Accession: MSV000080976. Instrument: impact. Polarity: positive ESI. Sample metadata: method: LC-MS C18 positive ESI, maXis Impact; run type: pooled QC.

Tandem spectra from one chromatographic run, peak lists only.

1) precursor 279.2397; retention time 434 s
81.0771 441
91.0602 240
93.0718 373
95.0902 279
97.0720 258
107.0534 226
109.1051 384
121.1060 229
125.0628 368
131.0906 249
149.0268 679
151.0816 263
225.1883 999
239.2039 428

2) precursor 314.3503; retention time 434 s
95.0889 301
159.9727 288
296.3327 999
312.3650 284

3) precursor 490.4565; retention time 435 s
102.0954 34
296.2970 66
305.1192 107
340.3593 999
341.3636 198
342.3643 44
384.3893 31
455.1937 52
472.4420 81
473.4362 34

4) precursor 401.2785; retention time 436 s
133.9739 104
149.1379 59
151.0796 999
152.0840 126
191.1101 344
205.1258 181
296.2992 190
296.3341 421
297.3375 92
311.2985 128
340.3588 160
341.3625 60
359.1546 63
398.4362 96

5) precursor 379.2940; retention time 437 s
95.0876 34
111.0463 49
123.0490 999
124.0511 78
129.0515 60
137.0610 47
145.0459 33
149.0643 50
151.0784 49
166.9498 30
333.2834 45
361.2752 138
362.2796 48
363.3207 44

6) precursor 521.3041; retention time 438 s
184.0763 171
367.3402 138
437.2507 205
439.2650 185
440.2662 149
457.2765 999
458.2828 242
475.2898 477
476.2896 256
485.2750 280
493.3038 211
503.2828 344
504.2850 141
518.3770 155

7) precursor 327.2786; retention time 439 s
77.0094 510
95.0203 421
97.9726 353
113.9685 652
141.9594 283
159.9728 355
186.2248 999
190.8774 486
208.8875 339
226.8989 749
254.8944 295
264.8350 288
282.8478 311
327.2755 385

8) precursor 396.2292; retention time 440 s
257.0866 38
333.1530 72
335.1695 273
336.1733 77
337.1845 407
338.1889 87
351.1646 32
353.1810 189
354.1905 57
355.1951 999
356.2000 223
357.2011 31

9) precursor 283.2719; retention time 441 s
69.0753 415
81.0750 463
83.0906 793
93.0742 801
95.0900 832
97.0698 523
97.1061 712
107.0900 899
109.1056 444
111.0856 438
121.1051 982
135.1209 999
139.1154 343
149.1365 735

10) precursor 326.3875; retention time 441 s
81.0752 33
95.0903 37
184.2091 111
186.2253 999
187.2290 104
306.2829 49

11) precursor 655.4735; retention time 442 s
335.1725 39
337.1850 368
338.1879 71
353.1994 70
355.1956 999
356.1982 218
357.2000 42
373.2053 44

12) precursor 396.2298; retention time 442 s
165.0400 30
179.0559 31
333.1551 82
335.1696 360
336.1725 83
337.1860 406
338.1888 75
351.1667 35
353.1806 225
354.1889 68
355.1955 999
356.1984 233
357.2003 33

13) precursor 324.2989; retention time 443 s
67.0593 148
79.0593 116
81.0750 488
93.0746 160
95.0901 515
109.1056 288
123.1211 116
133.1049 159
147.1207 110
184.2103 107
186.2255 999
187.2283 116
306.2817 437
307.2711 160

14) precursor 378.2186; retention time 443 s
89.0643 683
129.0502 371
133.0909 725
145.0469 397
145.9936 342
147.0006 344
160.0074 459
182.0312 385
186.0240 999
195.1250 935
339.2195 328
355.1936 487
363.3202 377
376.1990 582

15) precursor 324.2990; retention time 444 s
67.0597 151
79.0610 98
81.0749 284
83.0911 91
93.0742 109
95.0899 478
107.0891 126
109.1051 213
121.1041 98
123.1214 93
184.2100 132
186.2252 999
187.2288 92
306.2827 339

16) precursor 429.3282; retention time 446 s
81.0752 52
85.0345 64
109.1062 67
121.1052 57
123.1211 61
151.0779 130
228.1245 212
311.2970 999
312.3038 147
322.3150 136
355.1942 107
371.1880 131
413.2723 68
413.3449 55

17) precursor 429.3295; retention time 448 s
107.0902 92
109.1050 84
135.1231 81
149.0972 81
151.0814 169
175.1532 129
215.1834 109
228.1247 122
311.2986 999
312.3008 136
322.3126 179
324.3252 120
353.1758 84
371.1922 122

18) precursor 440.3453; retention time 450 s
95.0892 617
107.0841 460
119.0920 431
123.0473 713
133.1052 398
135.1204 624
136.0800 416
149.0989 676
165.0964 750
173.0833 520
173.1382 460
203.1832 513
229.1942 424
355.1974 999

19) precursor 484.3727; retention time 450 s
89.0672 594
217.1035 999
233.1784 576
371.1931 529
400.1712 576
482.3813 558

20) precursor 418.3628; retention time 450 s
240.2725 122
241.2723 32
268.2664 999
269.2695 221
390.3600 46

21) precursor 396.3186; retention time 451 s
133.9742 60
171.0114 51
311.2980 469
349.1483 47
351.1617 195
352.1631 55
353.1795 179
354.1831 55
355.1940 81
369.1747 147
370.1788 62
371.1895 999
372.1946 273
373.1962 64

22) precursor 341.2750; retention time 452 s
118.9459 999
136.9558 535
151.1172 268
164.9523 259
177.1300 236
184.8745 317
202.8804 253
204.8775 357
212.8636 386
230.8773 230
248.8873 438
250.8841 570
276.8675 383
292.8793 305

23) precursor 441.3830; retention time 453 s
95.0907 667
107.0901 604
109.1057 576
121.1059 927
133.1046 620
135.1208 648
147.1209 767
161.1362 706
163.1522 925
165.0958 648
175.1501 642
203.1847 999
215.1840 542
229.1979 595

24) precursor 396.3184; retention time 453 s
133.9745 147
183.7899 99
230.2525 166
311.2981 999
335.1637 114
351.1649 393
352.1648 104
353.1813 310
354.1832 141
355.1964 193
369.1750 110
371.1912 830
372.1927 224
379.3121 109

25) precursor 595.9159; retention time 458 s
87.0490 372
99.0877 309
115.0800 294
117.0956 999
147.0701 284
175.1372 368
233.1767 339
337.2531 286
395.2281 305
462.2740 503
487.2491 276
489.2708 349
556.2771 261
574.2862 267

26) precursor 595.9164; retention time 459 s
103.0445 884
117.0957 865
157.1086 329
175.1382 364
177.1155 413
233.1794 331
361.1883 337
462.2687 999
477.2679 575
489.2721 301
535.3080 559
569.8719 405
592.3918 350
593.3427 531

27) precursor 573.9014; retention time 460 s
87.0486 605
103.0439 782
108.0905 328
117.0951 999
133.0905 968
144.0805 331
157.1274 368
175.1375 531
233.1792 405
276.0689 819
375.1997 557
491.2879 351
547.3644 542
547.8701 314

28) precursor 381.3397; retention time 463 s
111.0415 256
113.0216 101
127.0369 114
129.0519 999
130.0513 102
131.0298 125
145.0472 600
146.0484 68
347.2929 111
348.2940 47
363.3226 614
364.3237 162
365.3008 187
366.3039 74

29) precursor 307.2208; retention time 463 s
121.0176 280
137.0126 490
138.9931 53
139.0094 59
139.0306 54
153.0069 437
154.0063 53
155.0235 420
157.0035 160
171.0182 999
172.0179 117
173.0150 61
223.1234 102
278.2488 101

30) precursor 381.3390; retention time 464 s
111.0424 207
113.0208 92
127.0364 164
129.0520 999
130.0535 99
131.0313 143
145.0464 686
146.0479 63
347.2867 105
348.2892 48
363.3211 509
364.3254 131
365.3022 179
366.3033 51

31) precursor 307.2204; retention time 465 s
121.0175 432
137.0119 527
138.0100 74
138.9917 66
139.0265 97
153.0073 578
154.0095 93
155.0225 412
157.0066 74
171.0177 999
172.0185 114
173.0151 87
223.1174 89
239.1174 82

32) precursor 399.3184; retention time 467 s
95.0882 278
115.9638 690
125.0982 309
133.9731 567
149.1357 235
184.9568 338
205.0264 250
217.0595 295
226.9446 270
230.2454 349
241.1350 258
294.2809 247
311.2993 999

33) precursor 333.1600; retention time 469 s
153.0027 193
155.0184 225
165.0036 281
167.0176 198
187.0097 193
189.0401 189
223.0448 221
227.0533 246
241.0552 296
255.0737 274
281.1017 323
283.1139 198
329.1214 428
331.1388 999

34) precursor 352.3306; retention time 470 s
67.0601 238
81.0752 741
93.0745 246
95.0903 999
109.1055 837
121.1052 407
123.1209 347
133.1050 215
135.1207 262
141.1314 240
155.1486 209
161.1364 194
169.1618 269
335.2965 620

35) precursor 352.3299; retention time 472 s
67.0601 215
81.0752 677
83.0906 217
95.0902 999
107.0900 286
109.1050 637
121.1054 433
123.1215 211
135.1209 395
149.1365 233
153.1306 543
307.3038 255
317.2857 214
335.2967 606

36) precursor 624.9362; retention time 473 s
477.9907 41
540.0068 105
558.0190 32
622.0294 999
623.0326 180

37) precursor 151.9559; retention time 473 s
72.9432 429
90.9066 999
90.9513 402
92.9041 380
111.0941 385
111.9408 407
125.1119 336

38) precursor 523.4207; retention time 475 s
131.0940 53
225.0434 86
226.9533 96
242.9531 50
244.9623 134
313.2964 79
331.3069 69
333.1510 199
334.1552 79
344.9792 68
403.2373 86
424.2500 79
521.3425 999
523.4177 118

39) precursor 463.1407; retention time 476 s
149.0488 75
167.0597 61
223.0666 781
224.0685 165
225.0460 781
226.0475 125
227.0415 71
281.0535 216
285.0115 129
297.0835 54
299.0636 999
300.0648 248
301.0626 149
355.0751 84

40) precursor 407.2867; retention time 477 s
281.1758 450
282.1772 57
295.1541 999
296.1567 145

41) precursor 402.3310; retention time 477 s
101.0639 174
109.1053 546
110.1088 64
111.0490 158
127.1158 999
128.1186 80
129.0586 119
147.0684 30

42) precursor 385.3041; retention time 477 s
69.0767 49
95.0915 48
101.0639 252
109.1057 622
110.1099 37
111.0484 101
127.1162 999
128.1194 174
129.0601 155
133.9733 40
147.0698 39
327.0876 31
368.3857 33
369.4019 34

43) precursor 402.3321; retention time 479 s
101.0638 188
109.1057 551
110.1083 94
111.0484 146
115.9619 63
121.0704 40
127.1153 999
128.1201 73
129.0597 216
133.9760 61
147.0668 39
166.9470 42
296.2979 99
311.9501 37

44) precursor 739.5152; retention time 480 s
86.1010 82
87.0485 74
108.0903 57
116.0736 93
117.0959 151
120.0839 98
175.1357 129
233.1803 51
263.1407 204
459.3650 138
460.3610 117
736.5219 176
737.4902 999
737.9903 939

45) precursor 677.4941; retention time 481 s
87.0494 397
117.0951 822
133.0902 340
137.1113 249
157.1083 222
157.1278 255
175.1383 758
327.1676 327
331.2077 238
347.1678 249
386.1439 213
637.3787 296
675.4470 350
675.4967 999

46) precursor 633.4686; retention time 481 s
87.0468 247
103.0439 402
117.0945 541
131.0767 364
133.0898 579
137.1120 338
157.1265 329
175.1365 598
177.1136 323
279.2335 244
327.1673 465
598.8835 272
631.4113 297
631.4683 999

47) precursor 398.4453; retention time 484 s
95.0879 66
115.9639 135
127.1140 76
133.9754 134
166.9483 184
184.9583 94
202.2197 147
212.2444 221
230.2510 999
231.2540 154
258.2832 84
354.4068 71
380.4286 167
381.4260 67

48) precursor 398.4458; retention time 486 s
101.0640 55
115.9664 70
127.1164 999
133.9739 99
166.9485 60
176.9408 52
184.9574 79
212.2403 91
213.2456 51
226.9483 81
230.2520 404
355.1964 54
379.3123 86
380.4225 64

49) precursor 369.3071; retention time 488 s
91.0584 200
93.0728 271
95.0902 282
117.0754 163
119.0882 258
121.1088 153
131.0888 231
145.1065 210
321.1698 271
323.1647 163
349.1569 623
350.1635 200
351.1539 174
367.1722 999

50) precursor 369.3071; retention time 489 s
93.0754 869
95.0917 429
119.0900 444
121.1078 401
131.0888 641
145.1050 811
213.0749 396
321.1739 405
349.1581 888
351.1583 420
367.1718 999

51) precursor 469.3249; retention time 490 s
166.9503 999
184.9613 319
194.9423 578
195.9465 273
202.9703 299
204.9370 309
212.9540 700
322.3140 490
335.1678 404
403.2289 253
467.3465 805

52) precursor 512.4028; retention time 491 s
217.1052 40
255.0726 34
331.1406 58
333.1559 138
334.1710 89
335.1686 999
336.1711 230
337.1681 62
351.1616 71
352.1633 32
353.1775 119
354.1815 33
509.3310 36

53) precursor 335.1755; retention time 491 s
141.0019 161
149.0092 157
155.0186 193
165.0035 181
174.9960 155
199.0066 175
201.0382 148
215.0540 153
237.0594 182
255.0716 321
283.1153 249
329.1213 141
331.1388 356
333.1537 999

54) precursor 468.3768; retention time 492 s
86.1008 526
173.0815 693
296.2963 999
337.2075 497

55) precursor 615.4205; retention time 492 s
333.1591 74
334.1691 72
335.1691 999
336.1722 204
337.1739 32
351.1637 35
353.1789 101
612.3988 61

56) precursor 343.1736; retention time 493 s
95.0906 92
163.0207 61
215.0915 65
279.2367 50
297.1666 999
298.1700 168
299.1641 307
300.1684 60
325.1608 260
326.1629 55
327.1573 117
340.3968 144
341.4026 94
343.1762 201

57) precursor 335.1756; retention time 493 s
151.9948 140
165.0038 171
174.9952 160
179.0580 133
189.0087 294
189.0402 129
213.0392 128
215.0541 194
255.0720 270
281.1013 162
283.1154 362
329.1224 174
331.1377 343
333.1537 999

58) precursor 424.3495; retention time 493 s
165.0948 999
166.0914 791
335.1727 756

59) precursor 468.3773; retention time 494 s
89.0651 315
99.0864 281
173.0750 692
194.9433 999
212.9540 655
217.9616 581
247.0595 414
335.1643 315

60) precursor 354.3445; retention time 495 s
81.0755 589
83.0906 358
95.0903 999
97.1057 460
107.0908 230
109.1053 696
119.0895 236
123.1207 355
133.1058 228
135.1205 312
147.1213 313
161.1358 247
212.2054 254
319.3034 242
